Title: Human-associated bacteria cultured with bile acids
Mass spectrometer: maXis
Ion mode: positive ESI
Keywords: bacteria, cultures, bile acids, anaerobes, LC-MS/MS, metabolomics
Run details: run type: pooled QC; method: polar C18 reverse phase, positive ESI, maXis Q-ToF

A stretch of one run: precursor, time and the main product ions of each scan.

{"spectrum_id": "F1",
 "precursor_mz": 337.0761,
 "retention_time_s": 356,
 "masses": [77.0395, 83.0826, 97.0656, 125.0948, 131.0079, 135.0080, 139.1111, 158.9318, 167.0722, 178.9415, 179.9874, 184.1720, 186.0080, 197.0207, 225.0520, 230.1401, 236.9413, 238.9151, 239.8773, 243.9541, 262.9327, 273.1654, 294.9033, 295.0371, 296.1429, 302.9080, 308.0863, 314.2220, 337.0786],
 "heights": [83, 63, 64, 85, 64, 56, 58, 58, 83, 59, 61, 88, 59, 85, 42, 85, 39, 51, 76, 54, 44, 37, 59, 100, 54, 36, 63, 47, 64]}

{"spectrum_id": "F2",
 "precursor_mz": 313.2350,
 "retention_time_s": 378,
 "masses": [90.9777, 96.0873, 107.9628, 116.1088, 130.1224, 132.9806, 140.1477, 144.1420, 147.9777, 149.1309, 155.0670, 160.0172, 179.1456, 185.8885, 209.1525, 212.1080, 268.0974, 269.0907, 269.2523, 270.0986, 286.1150, 295.2348, 296.3323, 313.2375],
 "heights": [9, 8, 10, 11, 14, 11, 9, 13, 11, 11, 10, 8, 9, 5, 10, 19, 100, 16, 10, 8, 6, 12, 7, 22]}

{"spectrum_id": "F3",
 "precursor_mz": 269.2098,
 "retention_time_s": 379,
 "masses": [98.9874, 111.0826, 165.0940, 185.0318, 186.2180, 187.2260, 212.1089, 254.2501],
 "heights": [92, 53, 75, 73, 67, 94, 71, 100]}

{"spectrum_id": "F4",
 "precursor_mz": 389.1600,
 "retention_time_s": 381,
 "masses": [91.0552, 128.9523, 129.0684, 129.9542, 153.0558, 171.0103, 184.8849, 211.0258, 223.1640, 229.0334, 231.0294, 245.0413, 247.0447, 248.0496, 285.0628, 287.0568, 288.0589, 290.0317, 305.0717, 306.0761, 307.0646, 323.0795, 324.0794, 325.0659, 326.0582, 327.1634, 346.1407, 372.3262, 386.2519, 386.3831],
 "heights": [19, 4, 7, 6, 7, 9, 7, 47, 11, 82, 8, 9, 100, 28, 6, 20, 23, 6, 21, 7, 7, 41, 12, 12, 9, 4, 6, 6, 5, 7]}

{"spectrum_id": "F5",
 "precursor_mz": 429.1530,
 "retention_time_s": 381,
 "masses": [90.9763, 97.1022, 109.0997, 121.0278, 158.9643, 184.8886, 195.0220, 199.1527, 226.9518, 242.8473, 299.0446, 311.2495, 311.2997, 313.3000, 328.9640, 333.0805, 341.2074],
 "heights": [77, 9, 7, 12, 39, 9, 8, 11, 7, 8, 6, 11, 100, 11, 5, 7, 10]}

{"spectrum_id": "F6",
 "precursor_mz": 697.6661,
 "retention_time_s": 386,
 "masses": [163.9650, 218.9165, 224.0589, 227.1090, 242.9488, 258.0762, 262.9233, 269.8090, 287.1619, 312.8789, 359.2169, 360.0736, 360.3252, 361.3265, 362.9248, 365.1399, 367.7985, 378.2528, 396.8925, 427.1765, 427.8687, 458.8547, 533.9696, 560.9634, 574.8463, 637.0444, 644.7756, 657.0334, 679.3352, 695.9199],
 "heights": [5, 12, 7, 8, 6, 4, 6, 5, 6, 5, 5, 4, 100, 27, 6, 5, 4, 6, 7, 6, 4, 3, 4, 7, 4, 5, 5, 6, 6, 6]}

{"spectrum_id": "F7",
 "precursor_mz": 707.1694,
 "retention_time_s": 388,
 "masses": [80.9469, 123.0770, 155.9597, 162.0720, 174.9529, 184.0775, 187.1498, 200.9530, 218.9212, 226.9550, 234.9103, 237.0651, 245.0721, 282.1644, 284.3040, 355.0579, 365.1465, 379.2506, 390.8627, 391.8594, 402.9120, 421.2384, 432.8368, 432.9551, 437.1969, 478.2020, 481.0053, 538.1622, 554.9326, 583.0509, 610.7903, 615.1324, 685.3726, 704.4291, 705.3213, 707.1651],
 "heights": [12, 10, 9, 7, 10, 8, 8, 10, 8, 8, 7, 8, 8, 10, 12, 8, 6, 6, 10, 7, 8, 8, 7, 7, 7, 9, 7, 6, 6, 7, 6, 9, 9, 6, 10, 100]}

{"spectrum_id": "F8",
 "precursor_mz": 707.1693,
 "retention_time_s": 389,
 "masses": [158.9553, 162.9376, 174.9550, 184.0713, 198.9560, 200.9541, 202.9019, 216.9258, 226.9432, 227.9570, 230.9233, 232.9211, 242.9448, 283.9353, 299.0300, 299.0555, 301.8926, 307.0884, 310.9219, 316.3323, 336.1273, 359.0266, 359.0646, 366.9288, 371.2104, 372.9071, 378.9193, 383.0150, 397.3347, 399.1802, 437.1949, 447.8105, 505.0827, 640.4047, 662.9801, 707.1685],
 "heights": [12, 12, 9, 15, 17, 10, 8, 8, 9, 9, 6, 8, 7, 8, 8, 7, 11, 9, 10, 11, 11, 15, 7, 9, 8, 6, 8, 7, 9, 5, 12, 12, 8, 8, 7, 100]}

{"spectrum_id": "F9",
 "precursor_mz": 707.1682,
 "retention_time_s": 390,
 "masses": [158.9628, 174.9513, 184.0722, 184.8844, 200.9528, 216.9054, 224.8849, 225.9461, 226.9567, 232.9129, 242.8467, 242.9460, 245.1543, 264.9253, 280.8625, 300.9006, 301.1436, 310.8467, 315.1922, 318.9249, 336.9282, 337.1073, 337.1547, 356.0674, 366.1360, 368.8932, 369.1879, 374.2505, 443.2470, 540.8940, 638.5108, 659.4432, 671.1634, 678.7645, 688.0115, 707.1702],
 "heights": [6, 8, 8, 6, 21, 6, 10, 6, 17, 5, 9, 6, 5, 8, 5, 6, 7, 6, 7, 6, 7, 13, 6, 5, 8, 6, 7, 6, 5, 5, 5, 8, 7, 4, 9, 100]}

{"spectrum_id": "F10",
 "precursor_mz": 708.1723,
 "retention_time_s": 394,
 "masses": [83.0612, 90.9771, 128.9522, 164.9214, 177.1062, 184.0759, 184.8857, 185.0762, 200.9526, 216.0939, 228.9525, 261.1772, 302.8524, 310.1440, 310.9365, 326.8990, 327.2499, 342.3362, 374.9225, 379.2338, 381.1686, 404.9132, 429.1823, 431.9195, 436.8748, 437.1788, 472.8330, 547.3776, 608.6371, 668.9553, 672.3067, 698.3778, 699.1907, 705.9835, 708.1656],
 "heights": [10, 7, 8, 8, 9, 7, 11, 7, 7, 7, 8, 7, 9, 5, 11, 7, 5, 6, 12, 8, 7, 7, 6, 9, 6, 6, 7, 8, 5, 7, 8, 7, 4, 8, 100]}

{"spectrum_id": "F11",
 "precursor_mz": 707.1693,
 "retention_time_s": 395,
 "masses": [128.9576, 140.0617, 158.9675, 175.1312, 184.0715, 184.8889, 185.0709, 190.9318, 191.0284, 197.8716, 200.9459, 209.1550, 226.9510, 227.9619, 230.9614, 232.9163, 245.0488, 252.8783, 259.1236, 297.0515, 299.1708, 300.8370, 320.8757, 344.8504, 368.2537, 377.2508, 380.0224, 404.9115, 418.7673, 431.0150, 437.2018, 489.3560, 490.2130, 705.3401, 707.1677],
 "heights": [4, 5, 3, 6, 15, 8, 5, 5, 5, 3, 4, 5, 9, 3, 6, 4, 5, 5, 4, 4, 3, 3, 5, 2, 3, 4, 3, 3, 3, 3, 5, 4, 3, 4, 100]}

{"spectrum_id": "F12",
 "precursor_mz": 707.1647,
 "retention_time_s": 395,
 "masses": [83.0634, 128.9495, 158.9598, 174.9523, 177.0901, 184.0730, 184.8889, 200.9519, 225.8908, 225.9707, 292.8763, 293.1339, 294.9348, 302.8888, 316.0549, 336.1209, 336.9464, 346.7878, 360.0323, 364.8422, 385.9091, 394.8314, 404.9007, 436.8610, 450.9969, 485.1702, 514.8404, 529.7946, 555.1725, 579.0129, 580.7076, 591.7686, 648.1191, 703.9049, 707.1694],
 "heights": [4, 2, 8, 4, 4, 4, 4, 8, 7, 7, 5, 4, 4, 4, 4, 10, 4, 6, 4, 4, 2, 6, 4, 4, 3, 4, 5, 4, 2, 4, 4, 2, 4, 4, 100]}

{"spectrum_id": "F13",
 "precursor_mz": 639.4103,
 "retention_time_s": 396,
 "masses": [200.9499, 226.9505, 242.9459, 252.8755, 283.2649, 301.1352, 303.1116, 312.3098, 341.3319, 369.9910, 377.2589, 509.9928, 569.3171, 574.8359, 593.0928, 625.3138, 637.1104, 637.3500, 639.4052],
 "heights": [16, 7, 6, 8, 7, 6, 6, 9, 4, 5, 7, 5, 6, 8, 7, 7, 7, 9, 100]}

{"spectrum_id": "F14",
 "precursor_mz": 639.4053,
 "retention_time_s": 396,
 "masses": [137.0971, 152.0441, 158.9641, 161.0221, 184.8957, 199.1022, 203.1074, 224.1348, 226.8775, 226.9523, 252.8736, 264.9320, 271.2852, 274.8973, 284.2691, 301.0763, 301.1379, 336.9397, 341.1398, 347.0014, 363.1562, 388.7409, 414.7990, 417.2401, 437.2156, 458.8680, 474.2999, 501.8653, 558.7715, 578.1648, 630.8216, 636.3277, 637.3328, 637.3906, 637.4348, 639.4114],
 "heights": [4, 4, 9, 4, 8, 5, 3, 3, 3, 13, 4, 3, 3, 4, 4, 3, 5, 4, 6, 4, 4, 5, 3, 3, 4, 4, 3, 5, 5, 7, 4, 3, 4, 4, 4, 100]}

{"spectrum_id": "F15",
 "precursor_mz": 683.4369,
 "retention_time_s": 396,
 "masses": [151.0416, 200.9501, 212.0405, 216.9503, 218.9222, 225.0475, 263.1586, 270.9650, 283.2646, 285.0156, 291.0747, 294.8578, 295.1604, 298.0877, 299.0558, 306.1752, 310.8271, 341.0158, 341.2079, 345.1840, 345.9880, 346.7978, 348.8959, 355.0695, 355.1673, 355.2618, 356.0738, 357.0636, 368.8918, 374.0760, 410.8571, 416.3207, 437.1918, 446.7179, 539.1541, 683.4384],
 "heights": [10, 9, 11, 7, 10, 11, 16, 7, 7, 16, 12, 12, 12, 9, 7, 9, 9, 18, 6, 7, 10, 10, 7, 6, 13, 12, 7, 9, 8, 9, 10, 7, 6, 6, 8, 100]}

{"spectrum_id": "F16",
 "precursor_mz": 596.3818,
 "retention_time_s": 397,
 "masses": [90.9759, 142.0583, 160.9254, 184.8865, 186.9915, 190.9362, 200.9516, 219.1115, 259.1621, 263.0859, 320.8745, 325.1817, 336.9309, 345.2309, 347.7869, 352.9217, 359.0313, 392.3206, 409.1187, 457.3621, 486.9718, 487.7885, 506.4606, 509.2722, 593.5814, 594.5374, 596.3842],
 "heights": [55, 23, 24, 47, 15, 26, 71, 16, 22, 36, 17, 22, 24, 14, 13, 24, 25, 30, 21, 22, 19, 39, 20, 26, 16, 31, 100]}

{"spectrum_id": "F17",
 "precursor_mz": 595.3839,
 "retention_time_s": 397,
 "masses": [90.9757, 123.1175, 128.9534, 147.0511, 173.9729, 184.8863, 190.9217, 191.0320, 200.9523, 215.8873, 216.9348, 252.8828, 254.8706, 255.9819, 258.9149, 308.2086, 310.9394, 311.2939, 312.2969, 320.8729, 320.9489, 327.2677, 332.8468, 340.3571, 345.8185, 346.7819, 347.7761, 389.8371, 394.8838, 414.7764, 456.2616, 537.3099, 564.3547, 579.2375, 593.0356, 595.3815],
 "heights": [17, 8, 14, 9, 6, 18, 9, 10, 15, 7, 8, 18, 6, 8, 5, 9, 6, 8, 5, 7, 6, 15, 6, 14, 4, 13, 6, 7, 6, 11, 7, 5, 9, 9, 9, 100]}

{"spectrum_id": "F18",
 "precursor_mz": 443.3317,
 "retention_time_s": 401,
 "masses": [90.9504, 128.9550, 162.9077, 184.8878, 238.1513, 315.1790, 373.1674, 391.2288, 402.9666, 441.4326, 443.3311],
 "heights": [7, 14, 8, 8, 5, 6, 9, 5, 9, 8, 100]}

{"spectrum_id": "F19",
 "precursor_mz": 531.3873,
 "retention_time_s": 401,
 "masses": [90.9733, 128.9534, 158.9652, 174.9786, 200.9529, 225.8831, 226.9413, 235.1615, 242.8454, 311.2956, 349.9386, 396.2479, 397.1888, 422.7965, 435.0352, 499.3260, 524.3553, 531.3909],
 "heights": [15, 12, 5, 9, 8, 11, 6, 7, 6, 7, 6, 5, 11, 7, 13, 5, 5, 100]}

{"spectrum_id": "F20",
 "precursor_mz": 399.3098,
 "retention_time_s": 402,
 "masses": [162.8827, 189.0173, 280.8879, 289.0766, 301.8200, 310.6903, 313.0714, 345.1277, 374.4483, 397.3237, 399.3069],
 "heights": [5, 5, 3, 3, 4, 4, 4, 3, 5, 6, 100]}

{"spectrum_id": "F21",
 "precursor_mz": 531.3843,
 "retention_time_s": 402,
 "masses": [90.9747, 158.9633, 171.0055, 184.8917, 203.0936, 207.1269, 226.9508, 282.1848, 303.8030, 463.0063, 473.3484, 490.9478, 512.4969, 515.1998, 517.2136, 529.4572, 531.3846],
 "heights": [6, 15, 4, 5, 9, 5, 5, 11, 8, 6, 11, 7, 6, 6, 5, 6, 100]}

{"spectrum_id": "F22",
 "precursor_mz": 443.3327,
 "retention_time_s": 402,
 "masses": [128.9557, 183.0979, 184.8903, 257.2151, 262.8717, 330.8517, 338.3799, 341.2375, 371.2200, 443.3357],
 "heights": [29, 14, 19, 11, 9, 9, 9, 7, 7, 100]}

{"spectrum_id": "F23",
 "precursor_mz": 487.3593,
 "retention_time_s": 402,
 "masses": [81.0214, 88.0762, 128.9500, 218.9999, 228.2351, 255.2426, 256.2352, 314.3114, 319.1345, 365.1696, 393.1089, 395.2795, 418.2402, 419.3099, 487.3581],
 "heights": [8, 6, 6, 9, 8, 10, 9, 5, 6, 9, 5, 5, 6, 10, 100]}

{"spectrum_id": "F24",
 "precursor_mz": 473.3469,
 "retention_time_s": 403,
 "masses": [80.9489, 90.9761, 162.9064, 184.8930, 200.9535, 213.0438, 348.8058, 403.2809, 470.3882, 471.3044, 471.3822, 473.3430],
 "heights": [6, 7, 4, 22, 20, 6, 6, 6, 4, 4, 6, 100]}

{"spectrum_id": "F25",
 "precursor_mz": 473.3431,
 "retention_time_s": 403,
 "masses": [118.9706, 158.9613, 184.8902, 200.9532, 255.0127, 266.9935, 273.1469, 281.1187, 289.0868, 296.2638, 362.8282, 470.3712, 471.3054, 471.3782, 473.3430],
 "heights": [9, 7, 15, 36, 7, 7, 5, 7, 6, 9, 4, 6, 5, 4, 100]}

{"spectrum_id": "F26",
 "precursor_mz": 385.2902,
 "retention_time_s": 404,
 "masses": [86.1047, 163.0748, 167.1244, 184.8876, 192.9059, 202.9010, 252.8887, 302.0464, 325.2472, 380.8783, 383.2547, 383.3091, 385.2941],
 "heights": [11, 6, 7, 21, 7, 7, 27, 8, 7, 5, 6, 6, 100]}

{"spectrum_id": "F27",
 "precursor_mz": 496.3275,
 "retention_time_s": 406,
 "masses": [90.9766, 139.1475, 158.9653, 161.0212, 173.9937, 176.1350, 184.8918, 195.0674, 212.2432, 216.9389, 222.9789, 223.0882, 224.8773, 226.9526, 230.2493, 242.2462, 244.8456, 267.1195, 291.1551, 298.9230, 338.0972, 344.7865, 346.7905, 357.2344, 400.2562, 400.8065, 435.3438, 447.3160, 455.3250, 459.3402, 464.2000, 466.0341, 479.2448, 493.2232, 493.2788, 494.2292],
 "heights": [33, 6, 59, 5, 6, 7, 13, 6, 9, 6, 5, 4, 4, 100, 9, 6, 8, 5, 6, 10, 8, 6, 6, 6, 7, 5, 7, 9, 7, 7, 5, 10, 6, 4, 6, 4]}

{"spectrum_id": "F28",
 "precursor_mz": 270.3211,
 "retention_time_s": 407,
 "masses": [79.0544, 100.0739, 134.1013, 144.0891, 149.1256, 168.1404, 171.0635, 171.0834, 173.0878, 181.0841, 186.2228, 228.0570, 252.0619, 254.1353, 268.0974],
 "heights": [15, 16, 14, 13, 19, 19, 14, 12, 17, 10, 100, 12, 10, 13, 11]}

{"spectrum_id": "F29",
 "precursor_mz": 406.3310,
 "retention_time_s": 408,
 "masses": [93.0302, 149.0218, 151.1508, 184.8852, 200.9491, 205.0470, 224.8813, 268.9637, 350.2082, 359.2880],
 "heights": [56, 70, 53, 100, 73, 29, 40, 53, 53, 60]}

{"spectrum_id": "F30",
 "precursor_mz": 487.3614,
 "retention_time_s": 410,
 "masses": [90.9757, 158.9646, 184.8876, 200.9436, 216.9300, 222.9068, 225.1015, 226.8754, 226.9480, 238.9290, 246.2472, 256.2534, 284.2640, 290.8484, 303.0796, 311.3010, 427.3036, 443.2122, 444.3286, 485.1105, 487.3611],
 "heights": [11, 8, 4, 3, 7, 5, 5, 3, 9, 3, 4, 5, 7, 5, 4, 6, 6, 3, 6, 17, 100]}

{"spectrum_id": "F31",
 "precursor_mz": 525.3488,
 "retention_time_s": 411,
 "masses": [158.9649, 184.8893, 186.9608, 190.8974, 207.9470, 252.8766, 253.1044, 253.8836, 254.8705, 267.2031, 270.3127, 275.1577, 276.9961, 283.2569, 284.8239, 295.1126, 297.2888, 320.8628, 322.9673, 342.7733, 346.7482, 347.0656, 351.1381, 355.2786, 389.8541, 397.1884, 448.0976, 477.1991, 479.3194, 484.9399, 522.2852, 522.5358, 522.5900, 523.6041, 525.3469],
 "heights": [6, 18, 10, 6, 8, 29, 5, 10, 7, 5, 6, 4, 6, 8, 7, 5, 6, 30, 7, 10, 8, 8, 5, 8, 8, 7, 7, 5, 7, 4, 7, 9, 22, 31, 100]}

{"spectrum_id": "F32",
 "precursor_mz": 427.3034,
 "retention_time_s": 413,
 "masses": [83.0578, 90.9757, 156.0943, 158.9646, 165.1647, 168.1081, 182.9653, 184.8920, 226.9505, 258.2746, 288.1496, 311.1417, 371.1560, 408.3134, 411.3282, 425.4029, 427.3018],
 "heights": [5, 100, 7, 25, 7, 8, 8, 9, 46, 7, 9, 7, 7, 10, 5, 7, 61]}

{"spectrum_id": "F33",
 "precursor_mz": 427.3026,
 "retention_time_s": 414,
 "masses": [90.9765, 158.9659, 163.1494, 222.9729, 226.9506, 289.1397, 294.9359, 305.1743, 311.2914, 321.1548, 381.2901, 394.2966, 425.2219, 427.3042],
 "heights": [70, 29, 7, 4, 13, 3, 3, 7, 5, 5, 4, 3, 3, 100]}

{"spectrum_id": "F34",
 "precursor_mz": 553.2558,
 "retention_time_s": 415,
 "masses": [128.9522, 158.9640, 175.0236, 184.8895, 216.9681, 226.8756, 226.9580, 231.1363, 235.1106, 237.2207, 237.9731, 242.9403, 267.2759, 284.8095, 304.0871, 311.2924, 313.3006, 315.2214, 321.0015, 330.8517, 342.1859, 353.8025, 394.1607, 403.1746, 419.1928, 420.2012, 457.3257, 461.3499, 547.5985, 549.6281, 550.3743, 550.6294, 551.2785, 551.3667, 551.6235, 553.2550],
 "heights": [7, 5, 8, 6, 6, 5, 4, 4, 5, 6, 5, 5, 10, 5, 6, 6, 4, 5, 4, 5, 5, 6, 5, 4, 3, 4, 4, 4, 4, 4, 5, 77, 6, 6, 14, 100]}

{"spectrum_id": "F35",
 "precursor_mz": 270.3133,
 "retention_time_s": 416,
 "masses": [102.1253, 112.1115, 184.1180, 184.8891, 185.1081, 186.2204, 187.2240, 211.1201, 212.1108, 236.8177, 268.2556, 270.3158],
 "heights": [15, 5, 5, 7, 3, 21, 10, 5, 6, 6, 6, 100]}

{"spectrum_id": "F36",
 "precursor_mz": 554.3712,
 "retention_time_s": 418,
 "masses": [86.0956, 90.9750, 111.0648, 135.0834, 158.9556, 175.0298, 200.9511, 216.9202, 226.9482, 238.9274, 246.0705, 275.1650, 283.2632, 284.8136, 284.8382, 297.2836, 300.3080, 304.9578, 311.2852, 326.2082, 352.8110, 352.8918, 353.8035, 385.1649, 449.2949, 453.2310, 488.2133, 515.0062, 520.2706, 550.2972, 550.6341, 551.6254, 552.3634, 552.4734, 552.6375, 554.3746],
 "heights": [6, 5, 6, 8, 15, 5, 9, 18, 17, 6, 9, 5, 10, 8, 6, 6, 4, 6, 6, 5, 6, 9, 6, 6, 4, 5, 6, 5, 4, 6, 6, 16, 9, 5, 10, 100]}

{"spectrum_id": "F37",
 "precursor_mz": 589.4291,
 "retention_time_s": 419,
 "masses": [83.0594, 86.9487, 90.9763, 105.0729, 162.9074, 170.9673, 177.0459, 184.8881, 216.9202, 232.9248, 246.0787, 250.1779, 252.8749, 253.8742, 309.2043, 310.9420, 314.0633, 320.8630, 329.1866, 346.7984, 361.2833, 364.2761, 383.2169, 394.8877, 459.1550, 518.9712, 524.1803, 527.2847, 532.4476, 545.3513, 545.8517, 574.3624, 586.4032, 586.4974, 587.4165, 589.4249],
 "heights": [4, 5, 5, 6, 4, 4, 4, 38, 4, 4, 6, 11, 25, 4, 6, 5, 4, 11, 4, 7, 6, 4, 5, 5, 7, 4, 4, 5, 6, 7, 4, 6, 4, 5, 4, 100]}

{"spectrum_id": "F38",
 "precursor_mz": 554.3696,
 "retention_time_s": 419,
 "masses": [90.9759, 127.1150, 158.9624, 184.8891, 187.0926, 216.9245, 218.9201, 226.9503, 279.1954, 280.9655, 284.8178, 294.9377, 302.8363, 306.9045, 311.1334, 312.2991, 314.1772, 336.9241, 362.9084, 385.1962, 439.3788, 440.9977, 482.2827, 485.2903, 536.4755, 539.4605, 551.3251, 551.6378, 552.4045, 554.3707],
 "heights": [27, 8, 12, 8, 6, 15, 9, 20, 7, 9, 7, 9, 11, 5, 8, 10, 8, 5, 8, 16, 8, 6, 9, 7, 6, 5, 5, 52, 8, 100]}

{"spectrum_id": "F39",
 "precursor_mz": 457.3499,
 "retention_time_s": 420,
 "masses": [82.9439, 83.0555, 90.9755, 101.0698, 179.0715, 181.1215, 184.8885, 185.8982, 200.9485, 227.2220, 252.8751, 253.8750, 272.0157, 279.0821, 323.0540, 401.2686, 455.1417, 455.2779, 455.3459, 457.3506],
 "heights": [4, 3, 6, 4, 5, 2, 31, 5, 3, 3, 8, 4, 3, 4, 3, 4, 2, 10, 3, 100]}

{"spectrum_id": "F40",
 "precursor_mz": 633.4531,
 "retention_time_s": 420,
 "masses": [90.9763, 109.1015, 158.9641, 184.8945, 193.0812, 200.9560, 226.8791, 226.9522, 229.0051, 232.9153, 252.9669, 281.0577, 283.2662, 294.8631, 295.9231, 303.9521, 319.1425, 320.8616, 349.2685, 355.0084, 362.3083, 362.8504, 362.9261, 363.0759, 363.8622, 384.7665, 393.2068, 430.8375, 430.9051, 431.8481, 494.9739, 495.3194, 589.4209, 595.2313, 616.9722, 633.4555],
 "heights": [25, 6, 52, 5, 5, 5, 9, 100, 6, 5, 6, 5, 4, 33, 4, 6, 5, 9, 4, 6, 3, 13, 5, 5, 5, 5, 5, 4, 5, 5, 3, 6, 3, 5, 4, 89]}

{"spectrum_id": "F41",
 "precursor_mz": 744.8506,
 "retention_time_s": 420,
 "masses": [82.9453, 90.9770, 97.1024, 104.9699, 132.9877, 158.0301, 158.9636, 184.8909, 200.9518, 201.9691, 202.9532, 226.9506, 268.3248, 268.8659, 268.9508, 336.9286, 337.9240, 339.9001, 373.1812, 388.8503, 404.8344, 404.9184, 405.7518, 411.1819, 439.2328, 465.7501, 472.8235, 472.9032, 510.9814, 554.3632, 563.0323, 566.6780, 567.1371, 677.4809, 707.4623, 713.4438],
 "heights": [6, 9, 10, 7, 6, 6, 16, 11, 100, 6, 8, 11, 7, 8, 7, 57, 8, 8, 7, 13, 12, 9, 7, 6, 8, 8, 8, 10, 6, 6, 9, 7, 8, 8, 7, 6]}

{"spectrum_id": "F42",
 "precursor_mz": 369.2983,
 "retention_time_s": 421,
 "masses": [80.9485, 84.0633, 125.1308, 133.0992, 137.0978, 142.9380, 164.9316, 167.1399, 173.0688, 182.8933, 184.8896, 185.8879, 203.8917, 209.0332, 267.9895, 271.2025, 284.2928, 325.1518, 328.2934, 366.7523, 367.1767, 369.2984],
 "heights": [8, 8, 6, 9, 8, 9, 10, 7, 7, 6, 37, 6, 8, 5, 7, 8, 7, 8, 5, 6, 5, 100]}

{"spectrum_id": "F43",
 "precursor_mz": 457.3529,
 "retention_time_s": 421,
 "masses": [90.9768, 93.0718, 121.9904, 123.9736, 142.9399, 158.9618, 182.8920, 184.8884, 191.1018, 204.1017, 219.9522, 235.1287, 239.0318, 252.8780, 252.9822, 297.2645, 314.8105, 315.1511, 346.7897, 357.1688, 387.2580, 417.1975, 436.2390, 453.7440, 454.2473, 457.3509],
 "heights": [4, 6, 4, 4, 3, 6, 6, 15, 4, 3, 4, 3, 5, 24, 5, 4, 4, 4, 4, 3, 4, 4, 8, 4, 3, 100]}
